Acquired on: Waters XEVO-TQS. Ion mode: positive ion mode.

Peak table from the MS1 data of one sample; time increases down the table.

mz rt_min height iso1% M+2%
700.086 7.87 3.7e7 - -
658.984 7.87 3.6e7 - -
700.022 7.87 3.3e7 - -
700.918 7.87 2.8e7 - -
717.436 7.87 2.7e7 - -
658.024 7.90 4.1e7 - -
659.048 7.90 3.6e7 - -
659.112 7.90 3.3e7 - -
717.372 7.90 2.5e7 - -
612.440 7.94 4.5e7 - -
612.312 7.94 4.2e7 - -
612.376 7.94 4.2e7 - -
612.504 7.94 4.1e7 - -
612.184 7.94 4.1e7 - -
612.568 7.94 3.8e7 - -
658.280 7.94 3.4e7 - -
717.180 7.97 3.4e7 - -
759.369 8.00 1.2e8 - -
758.089 8.00 1.2e8 - -
758.793 8.00 1.1e8 - -
759.049 8.00 1.1e8 - -
758.857 8.00 1.1e8 - -
758.985 8.00 1.0e8 - -
758.921 8.00 1.0e8 - -
758.025 8.00 9.7e7 - -
757.961 8.00 6.1e7 - -
717.308 8.00 3.2e7 - -
805.208 8.00 3.2e7 - -
759.241 8.04 1.2e8 - -
604.117 8.04 3.1e7 - -
145.469 8.11 9.3e7 - -
147.454 8.11 4.8e7 - -
145.533 8.11 4.7e7 - -
147.390 8.14 8.6e7 - -
358.257 8.14 4.6e7 - -
363.444 8.17 6.3e7 - -
773.902 8.17 4.3e7 - -
805.080 8.17 4.0e7 - -
759.305 8.21 1.1e8 - -
759.433 8.24 1.1e8 - -
362.931 8.24 1.1e8 - -
759.497 8.24 1.0e8 - -
759.626 8.24 9.9e7 - -
654.439 8.24 6.7e7 - -
773.518 8.24 6.0e7 - -
773.454 8.24 5.8e7 - -
773.582 8.24 5.5e7 - -
773.326 8.24 5.3e7 - -
773.390 8.24 5.3e7 - -
773.198 8.24 5.0e7 - -
658.920 8.24 4.5e7 - -
759.561 8.28 9.9e7 - -
759.690 8.28 9.6e7 - -
774.350 8.28 4.9e7 - -
658.536 8.28 4.7e7 - -
759.754 8.31 8.9e7 - -
658.600 8.31 5.2e7 - -
655.911 8.34 7.2e7 - -
656.295 8.41 9.9e7 - -
656.359 8.41 9.7e7 - -
656.167 8.41 9.0e7 - -
656.103 8.41 8.9e7 - -
656.039 8.41 8.7e7 - -
145.469 8.45 1.0e8 - -
785.490 8.48 1.2e8 - -
785.682 8.48 1.1e8 - -
809.049 8.48 1.1e8 - -
785.746 8.48 1.1e8 - -
785.170 8.48 1.1e8 - -
808.281 8.48 1.1e8 - -
362.867 8.48 1.0e8 - -
808.217 8.48 9.8e7 - -
785.106 8.48 9.7e7 - -
808.729 8.48 9.6e7 - -
808.601 8.48 9.6e7 - -
759.818 8.48 9.4e7 - -
808.345 8.48 9.4e7 - -
808.473 8.48 9.2e7 - -
808.537 8.48 9.1e7 - -
808.153 8.48 8.9e7 - -
808.409 8.48 8.7e7 - -
808.665 8.48 8.6e7 - -
808.921 8.48 8.2e7 - -
808.089 8.48 7.7e7 - -
808.857 8.48 7.7e7 - -
363.444 8.48 7.2e7 - -
835.105 8.48 7.1e7 - -
785.426 8.51 1.2e8 - -
785.298 8.51 1.2e8 - -
785.554 8.51 1.2e8 - -
811.866 8.51 1.1e8 - -
809.882 8.51 1.1e8 - -
809.753 8.51 1.1e8 - -
809.817 8.51 1.1e8 - -
809.945 8.51 1.0e8 - -
808.985 8.51 8.4e7 - -
835.361 8.51 8.3e7 - -
835.297 8.51 7.8e7 - -
835.233 8.51 7.5e7 - -
835.169 8.51 7.3e7 - -
836.194 8.51 7.3e7 - -
836.130 8.51 7.1e7 - -
785.042 8.51 7.1e7 - -
836.258 8.51 7.0e7 - -
836.578 8.51 6.6e7 - -
147.454 8.51 6.5e7 - -
802.391 8.55 1.2e8 - -
811.802 8.58 1.2e8 - -
746.501 8.58 8.8e7 - -
746.693 8.58 8.5e7 - -
835.617 8.58 7.7e7 - -
835.746 8.58 6.7e7 - -
811.738 8.62 1.2e8 - -
809.689 8.62 1.2e8 - -
802.519 8.62 1.2e8 - -
785.618 8.62 1.2e8 - -
802.583 8.62 1.1e8 - -
802.455 8.62 1.1e8 - -
802.711 8.62 1.1e8 - -
746.437 8.62 9.3e7 - -
802.775 8.62 9.2e7 - -
746.565 8.62 9.1e7 - -
746.309 8.62 9.0e7 - -
746.373 8.62 8.6e7 - -
802.839 8.62 8.2e7 - -
835.682 8.62 8.0e7 - -
835.425 8.62 7.9e7 - -
835.554 8.62 7.8e7 - -
835.490 8.62 7.7e7 - -
836.322 8.62 7.5e7 - -
802.903 8.62 7.3e7 - -
836.514 8.62 6.5e7 - -
802.967 8.62 6.2e7 - -
802.135 8.65 1.2e8 - -
802.071 8.65 1.2e8 - -
802.647 8.65 1.1e8 - -
746.629 8.65 7.8e7 - -
746.757 8.65 7.2e7 - -
802.007 8.68 1.2e8 - -
774.542 8.68 8.2e7 - -
800.599 8.72 1.2e8 - -
800.470 8.72 1.2e8 - -
800.343 8.72 1.2e8 - -
800.407 8.72 1.2e8 - -
800.278 8.72 1.2e8 - -
800.727 8.72 1.2e8 - -
801.047 8.72 1.2e8 - -
800.983 8.72 1.0e8 - -
800.086 8.72 9.7e7 - -
800.791 8.75 1.1e8 - -
763.211 8.79 9.4e7 - -
774.606 8.79 7.7e7 - -
800.214 8.82 1.2e8 - -
800.663 8.82 1.2e8 - -
800.150 8.82 1.1e8 - -
800.855 8.82 1.0e8 - -
817.692 8.85 1.2e8 - -
145.469 8.85 1.2e8 - -
774.158 8.85 1.0e8 - -
817.756 8.85 1.0e8 - -
144.381 8.85 1.0e8 - -
774.350 8.85 1.0e8 - -
800.919 8.85 1.0e8 - -
774.286 8.85 1.0e8 - -
774.222 8.85 9.9e7 - -
763.275 8.85 9.8e7 - -
774.414 8.85 9.6e7 - -
817.820 8.85 9.5e7 - -
763.019 8.85 9.5e7 - -
817.884 8.85 9.3e7 - -
774.478 8.85 8.4e7 - -
358.321 8.85 7.8e7 - -
774.734 8.85 7.1e7 - -
763.147 8.89 9.8e7 - -
763.083 8.89 9.3e7 - -
774.094 8.89 8.1e7 - -
763.339 8.89 7.9e7 - -
774.670 8.89 7.1e7 - -
763.403 8.89 7.1e7 - -
839.203 8.92 9.0e7 - -
839.267 8.92 7.8e7 - -
838.114 8.92 7.8e7 - -
839.139 8.92 7.6e7 - -
791.188 8.92 7.6e7 - -
839.331 8.92 7.5e7 - -
838.883 8.92 7.1e7 - -
838.947 8.92 6.9e7 - -
838.498 8.96 1.2e8 - -
838.306 8.96 1.1e8 - -
838.690 8.96 1.0e8 - -
838.242 8.96 1.0e8 - -
838.178 8.96 9.6e7 - -
838.755 8.96 8.9e7 - -
762.955 8.96 8.8e7 - -
762.763 8.99 1.2e8 - -
838.434 8.99 1.2e8 - -
838.563 8.99 1.1e8 - -
762.827 8.99 1.1e8 - -
838.370 8.99 1.1e8 - -
838.626 8.99 1.1e8 - -
